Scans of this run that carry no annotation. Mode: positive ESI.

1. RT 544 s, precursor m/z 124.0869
| m/z | rel. int. |
|---|---|
| 116.9705 | 2 |
| 124.0858 | 100 |

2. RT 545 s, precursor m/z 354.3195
| m/z | rel. int. |
|---|---|
| 75.0261 | 20 |
| 77.0049 | 9 |
| 95.0133 | 8 |
| 97.0435 | 10 |
| 99.0620 | 8 |
| 131.0889 | 8 |
| 132.9847 | 9 |
| 148.9245 | 14 |
| 202.1682 | 8 |
| 240.9724 | 7 |
| 245.1680 | 7 |
| 247.2175 | 11 |
| 264.2774 | 12 |
| 279.1601 | 9 |
| 295.2866 | 10 |
| 331.3027 | 100 |
| 332.3060 | 18 |
| 332.8823 | 10 |
| 333.2854 | 7 |
| 349.3116 | 13 |
| 352.2944 | 9 |
| 354.3189 | 45 |

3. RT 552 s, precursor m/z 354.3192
| m/z | rel. int. |
|---|---|
| 77.0035 | 11 |
| 95.0145 | 23 |
| 97.0152 | 15 |
| 101.0401 | 14 |
| 121.0689 | 12 |
| 122.0672 | 14 |
| 151.0809 | 15 |
| 156.0612 | 11 |
| 189.1609 | 12 |
| 228.8878 | 11 |
| 273.3338 | 13 |
| 281.3049 | 14 |
| 283.2421 | 14 |
| 293.1360 | 13 |
| 306.8781 | 16 |
| 312.3231 | 11 |
| 313.2908 | 31 |
| 314.2820 | 14 |
| 331.3022 | 83 |
| 332.3093 | 23 |
| 334.0855 | 12 |
| 354.3207 | 100 |

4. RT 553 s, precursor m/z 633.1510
| m/z | rel. int. |
|---|---|
| 91.0589 | 5 |
| 185.0578 | 3 |
| 223.0631 | 5 |
| 285.0271 | 5 |
| 299.0616 | 6 |
| 300.0640 | 4 |
| 300.1028 | 5 |
| 301.1815 | 4 |
| 355.0740 | 12 |
| 356.0512 | 4 |
| 356.1076 | 5 |
| 357.0694 | 6 |
| 358.0894 | 4 |
| 361.1407 | 4 |
| 371.1007 | 9 |
| 373.0962 | 11 |
| 374.0985 | 4 |
| 472.8857 | 6 |
| 478.7816 | 4 |
| 497.2415 | 4 |
| 533.6935 | 5 |
| 633.1476 | 100 |

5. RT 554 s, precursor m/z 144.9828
| m/z | rel. int. |
|---|---|
| 117.9599 | 10 |
| 119.9742 | 7 |
| 121.9654 | 100 |
| 123.9638 | 9 |
| 131.9606 | 6 |

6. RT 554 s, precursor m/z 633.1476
| m/z | rel. int. |
|---|---|
| 134.9987 | 3 |
| 167.0559 | 4 |
| 210.1133 | 4 |
| 223.0616 | 6 |
| 286.0185 | 3 |
| 299.0623 | 5 |
| 300.0683 | 6 |
| 302.0600 | 4 |
| 303.0219 | 3 |
| 318.8277 | 3 |
| 356.0718 | 4 |
| 361.0213 | 4 |
| 372.1035 | 5 |
| 373.0977 | 7 |
| 374.0927 | 3 |
| 437.0927 | 3 |
| 449.1120 | 5 |
| 450.0795 | 3 |
| 629.4049 | 4 |
| 631.2000 | 4 |
| 631.4312 | 4 |
| 633.1474 | 100 |

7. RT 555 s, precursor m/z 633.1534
| m/z | rel. int. |
|---|---|
| 189.0134 | 7 |
| 223.0620 | 5 |
| 225.0381 | 5 |
| 240.0968 | 6 |
| 265.1726 | 5 |
| 267.0037 | 8 |
| 277.2108 | 13 |
| 281.0733 | 4 |
| 287.0113 | 6 |
| 302.8294 | 5 |
| 311.1454 | 5 |
| 361.0271 | 10 |
| 390.2729 | 8 |
| 402.7005 | 5 |
| 448.1136 | 6 |
| 466.7748 | 5 |
| 545.7555 | 5 |
| 567.9874 | 5 |
| 629.8232 | 5 |
| 630.1960 | 6 |
| 631.4199 | 9 |
| 633.1481 | 100 |

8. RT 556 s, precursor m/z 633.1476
| m/z | rel. int. |
|---|---|
| 224.0539 | 7 |
| 242.8485 | 5 |
| 253.8776 | 5 |
| 267.0572 | 7 |
| 267.9970 | 6 |
| 287.0043 | 10 |
| 301.0655 | 9 |
| 308.6936 | 8 |
| 356.0479 | 6 |
| 371.0868 | 10 |
| 373.0861 | 5 |
| 448.1121 | 6 |
| 472.2291 | 8 |
| 478.3239 | 6 |
| 531.7391 | 8 |
| 550.6732 | 19 |
| 565.5200 | 8 |
| 614.2754 | 6 |
| 625.2154 | 5 |
| 630.1190 | 7 |
| 631.4217 | 7 |
| 633.1533 | 100 |

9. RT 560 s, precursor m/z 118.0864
| m/z | rel. int. |
|---|---|
| 116.9716 | 10 |
| 117.9563 | 13 |
| 118.0494 | 7 |
| 118.0847 | 100 |
| 118.1212 | 4 |

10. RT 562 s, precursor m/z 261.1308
| m/z | rel. int. |
|---|---|
| 160.1179 | 13 |
| 184.8927 | 7 |
| 186.1181 | 8 |
| 190.8672 | 6 |
| 194.0077 | 6 |
| 203.0895 | 6 |
| 219.0417 | 11 |
| 239.1137 | 8 |
| 258.8999 | 6 |
| 259.1347 | 11 |
| 261.1314 | 100 |

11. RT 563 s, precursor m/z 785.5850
| m/z | rel. int. |
|---|---|
| 184.0733 | 100 |
| 185.0766 | 5 |
| 781.5507 | 7 |
| 782.5685 | 20 |
| 783.5695 | 13 |
| 785.5903 | 5 |

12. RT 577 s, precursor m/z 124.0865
| m/z | rel. int. |
|---|---|
| 116.9727 | 1 |
| 120.9757 | 2 |
| 124.0861 | 100 |

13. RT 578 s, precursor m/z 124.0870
| m/z | rel. int. |
|---|---|
| 83.0602 | 2 |
| 115.9550 | 2 |
| 124.0873 | 100 |

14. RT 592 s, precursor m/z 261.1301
| m/z | rel. int. |
|---|---|
| 149.0927 | 9 |
| 179.0999 | 4 |
| 182.8990 | 11 |
| 184.8880 | 10 |
| 204.0742 | 9 |
| 218.1108 | 7 |
| 259.1657 | 7 |
| 259.2470 | 8 |
| 261.1276 | 100 |

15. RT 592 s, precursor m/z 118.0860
| m/z | rel. int. |
|---|---|
| 97.0068 | 7 |
| 118.0838 | 100 |

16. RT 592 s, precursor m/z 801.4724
| m/z | rel. int. |
|---|---|
| 80.9435 | 5 |
| 146.9821 | 12 |
| 168.8345 | 7 |
| 181.1198 | 12 |
| 182.1260 | 6 |
| 184.0746 | 55 |
| 185.0921 | 5 |
| 199.1306 | 11 |
| 221.0914 | 6 |
| 383.2459 | 6 |
| 405.2290 | 22 |
| 419.2413 | 17 |
| 537.0609 | 7 |
| 583.3742 | 5 |
| 599.5115 | 5 |
| 601.5143 | 5 |
| 604.3546 | 11 |
| 747.4741 | 6 |
| 797.6035 | 5 |
| 798.6246 | 5 |
| 799.0773 | 6 |
| 801.4752 | 100 |

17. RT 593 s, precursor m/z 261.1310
| m/z | rel. int. |
|---|---|
| 80.9472 | 7 |
| 134.9995 | 6 |
| 184.8815 | 11 |
| 212.0249 | 10 |
| 256.8935 | 9 |
| 261.1298 | 100 |

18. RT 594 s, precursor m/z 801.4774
| m/z | rel. int. |
|---|---|
| 81.0713 | 6 |
| 146.9831 | 6 |
| 168.1083 | 4 |
| 181.1278 | 7 |
| 184.0732 | 51 |
| 199.1332 | 15 |
| 384.2633 | 4 |
| 385.9268 | 5 |
| 397.2579 | 7 |
| 419.1862 | 4 |
| 419.2397 | 8 |
| 603.3492 | 9 |
| 621.5005 | 5 |
| 623.4993 | 5 |
| 665.5515 | 4 |
| 745.4224 | 4 |
| 745.4808 | 9 |
| 779.5020 | 7 |
| 797.5252 | 9 |
| 798.5533 | 11 |
| 799.5403 | 8 |
| 801.4733 | 100 |

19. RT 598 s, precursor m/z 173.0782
| m/z | rel. int. |
|---|---|
| 117.9842 | 3 |
| 130.0597 | 14 |
| 131.0834 | 5 |
| 131.1304 | 2 |
| 155.9725 | 1 |
| 162.0320 | 4 |
| 173.0782 | 100 |

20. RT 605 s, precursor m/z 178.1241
| m/z | rel. int. |
|---|---|
| 96.8983 | 6 |
| 119.0488 | 18 |
| 120.0544 | 4 |
| 153.9366 | 17 |
| 162.0717 | 4 |
| 178.1229 | 100 |

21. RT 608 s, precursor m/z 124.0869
| m/z | rel. int. |
|---|---|
| 123.0572 | 4 |
| 123.0915 | 12 |
| 123.9632 | 2 |
| 124.0535 | 1 |
| 124.0874 | 100 |
| 124.1127 | 1 |

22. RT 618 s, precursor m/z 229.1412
| m/z | rel. int. |
|---|---|
| 119.9760 | 13 |
| 120.9723 | 13 |
| 130.9209 | 7 |
| 135.9428 | 13 |
| 137.0269 | 5 |
| 141.9846 | 15 |
| 158.9596 | 8 |
| 163.9694 | 11 |
| 183.9724 | 7 |
| 184.0447 | 15 |
| 204.9814 | 9 |
| 211.2039 | 9 |
| 229.1427 | 100 |

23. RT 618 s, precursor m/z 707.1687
| m/z | rel. int. |
|---|---|
| 80.9469 | 8 |
| 82.9436 | 5 |
| 93.9531 | 6 |
| 184.0742 | 5 |
| 184.8876 | 6 |
| 223.0729 | 7 |
| 246.9362 | 4 |
| 267.1198 | 4 |
| 269.0030 | 5 |
| 285.0149 | 9 |
| 285.8260 | 5 |
| 287.0101 | 6 |
| 371.1037 | 7 |
| 374.1271 | 7 |
| 418.6841 | 4 |
| 420.8934 | 5 |
| 464.1273 | 5 |
| 477.1823 | 6 |
| 667.5635 | 5 |
| 699.8543 | 4 |
| 705.5807 | 6 |
| 707.1628 | 100 |

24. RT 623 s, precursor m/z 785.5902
| m/z | rel. int. |
|---|---|
| 125.0020 | 4 |
| 184.0737 | 100 |
| 185.0772 | 5 |
| 781.5515 | 5 |
| 782.5667 | 9 |
| 783.5695 | 6 |
| 785.5878 | 17 |

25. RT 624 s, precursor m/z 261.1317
| m/z | rel. int. |
|---|---|
| 80.9506 | 6 |
| 110.0470 | 7 |
| 220.8633 | 5 |
| 259.1098 | 14 |
| 261.1318 | 100 |

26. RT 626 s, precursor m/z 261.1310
| m/z | rel. int. |
|---|---|
| 80.9379 | 11 |
| 160.0862 | 4 |
| 174.0661 | 7 |
| 179.0970 | 5 |
| 182.1213 | 7 |
| 233.8992 | 5 |
| 261.1316 | 100 |

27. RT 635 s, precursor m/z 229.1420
| m/z | rel. int. |
|---|---|
| 90.9770 | 10 |
| 117.9591 | 8 |
| 129.0695 | 7 |
| 163.9666 | 13 |
| 169.0960 | 10 |
| 206.9550 | 5 |
| 229.1415 | 100 |

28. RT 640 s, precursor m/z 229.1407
| m/z | rel. int. |
|---|---|
| 90.9757 | 4 |
| 108.0447 | 14 |
| 116.9500 | 7 |
| 145.9719 | 9 |
| 160.0478 | 8 |
| 161.1119 | 5 |
| 163.9646 | 6 |
| 181.9788 | 7 |
| 186.9789 | 4 |
| 187.1010 | 8 |
| 189.1109 | 7 |
| 229.1421 | 100 |

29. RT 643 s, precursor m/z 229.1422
| m/z | rel. int. |
|---|---|
| 108.0455 | 8 |
| 129.9696 | 10 |
| 143.9906 | 7 |
| 156.1014 | 7 |
| 186.9830 | 9 |
| 188.1062 | 11 |
| 202.9137 | 14 |
| 229.1417 | 100 |

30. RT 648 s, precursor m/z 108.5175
| m/z | rel. int. |
|---|---|
| 87.4787 | 100 |

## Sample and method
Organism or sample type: Mus musculus
Mass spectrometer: Bruker impact HD (Q-TOF)
Time: embryonic day 15.5
Dataset: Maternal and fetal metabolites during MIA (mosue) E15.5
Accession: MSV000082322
